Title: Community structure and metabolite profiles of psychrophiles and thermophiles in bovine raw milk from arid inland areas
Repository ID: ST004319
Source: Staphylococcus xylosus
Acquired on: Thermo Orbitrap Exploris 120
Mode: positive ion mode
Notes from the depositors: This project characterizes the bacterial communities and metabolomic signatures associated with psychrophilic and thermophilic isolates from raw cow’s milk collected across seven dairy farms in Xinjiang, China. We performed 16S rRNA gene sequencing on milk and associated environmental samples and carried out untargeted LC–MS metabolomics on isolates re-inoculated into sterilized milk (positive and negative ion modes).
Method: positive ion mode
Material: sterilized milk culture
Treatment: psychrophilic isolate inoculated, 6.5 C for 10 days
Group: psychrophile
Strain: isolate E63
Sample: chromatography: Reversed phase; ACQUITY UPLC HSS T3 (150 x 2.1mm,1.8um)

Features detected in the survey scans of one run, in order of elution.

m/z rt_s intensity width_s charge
971.459 421 2.7e5 3 -
464.306 421 2.6e5 2 -
111.968 421 2.0e5 12 -
858.625 421 3.2e5 5 1
778.561 421 3.1e5 4 -
863.223 421 2.9e5 7 -
521.397 421 1.7e5 2 -
788.671 421 1.7e5 4 -
370.296 421 4.2e5 2 -
131.534 421 3.5e5 8 -
139.003 421 3.0e5 2 -
409.241 421 2.7e5 1 -
751.630 421 2.5e5 20 -
397.295 421 2.3e5 2 -
223.064 421 2.0e5 23 -
862.630 421 2.0e5 3 -
746.451 422 4.1e5 2 2
319.300 422 3.1e5 5 -
355.071 422 2.8e5 12 -
182.191 422 2.6e5 30 -
468.390 422 2.4e5 4 -
424.364 422 2.3e5 9 -
111.008 422 2.2e5 1 -
832.405 422 2.2e5 3 -
552.360 422 2.2e5 3 -
487.361 422 2.1e5 16 -
429.373 422 2.0e5 24 -
680.443 422 2.0e5 2 -
864.417 422 1.8e5 4 -
385.293 422 1.7e5 4 -
575.413 422 1.6e5 4 -
137.107 422 1.4e5 4 -
103.731 422 3.9e5 18 -
456.824 422 3.5e5 2 -
411.363 422 3.4e5 5 -
131.974 422 2.5e5 29 -
438.379 422 2.2e5 9 -
113.017 422 2.0e5 5 -
668.656 422 1.9e5 4 -
853.400 422 2.8e5 3 -
885.609 422 1.6e5 4 -
111.521 423 2.0e5 5 -
905.574 423 2.2e5 3 -
654.604 423 2.2e5 4 -
339.290 423 2.0e5 2 -
783.573 423 2.0e5 7 -
544.841 424 2.6e5 7 -
863.619 424 2.4e5 4 -
909.498 424 2.4e5 1 -
361.272 424 1.8e5 2 -
123.092 424 1.8e5 18 -
798.568 424 1.8e5 3 -
254.248 424 1.7e5 5 -
594.159 424 1.7e5 8 -
781.763 424 4.3e5 7 -
355.246 424 3.3e5 8 -
840.207 424 3.2e5 3 -
337.201 424 3.1e5 1 -
139.988 424 2.8e5 31 -
858.826 424 2.4e5 6 -
600.506 424 2.3e5 7 -
778.358 424 2.2e5 7 -
974.774 424 1.9e5 4 -
145.986 424 1.8e5 20 -
226.180 424 1.5e5 5 -
778.157 424 3.1e5 2 -
877.065 424 2.2e5 3 -
689.495 424 2.1e5 3 -
862.230 424 3.6e5 3 -
782.755 424 2.3e5 2 -
262.181 424 2.2e5 15 -
122.097 424 2.2e5 8 -
589.411 424 2.0e5 3 -
534.422 424 1.6e5 2 -
967.451 424 1.5e5 3 -
339.326 424 1.4e5 2 -
575.377 425 3.8e5 3 -
614.450 425 2.7e5 6 -
853.202 425 2.7e5 6 -
488.329 425 2.0e5 5 -
781.964 425 2.9e5 2 -
388.358 425 2.6e5 7 -
360.327 425 2.3e5 4 -
876.564 425 1.7e5 3 -
400.276 425 1.9e5 3 -
797.080 425 1.5e5 2 -
541.372 426 2.9e5 2 -
501.378 426 2.3e5 5 -
843.413 426 2.3e5 2 -
844.210 426 1.9e5 5 -
424.452 426 1.9e5 15 -
102.128 426 1.7e5 6 -
363.196 426 1.6e5 4 -
394.317 426 4.1e5 6 -
130.533 426 2.3e5 3 -
287.222 426 2.2e5 1 -
541.122 426 2.2e5 9 -
777.368 426 2.0e5 3 -
138.995 426 1.7e5 2 -
784.059 426 2.3e5 2 -
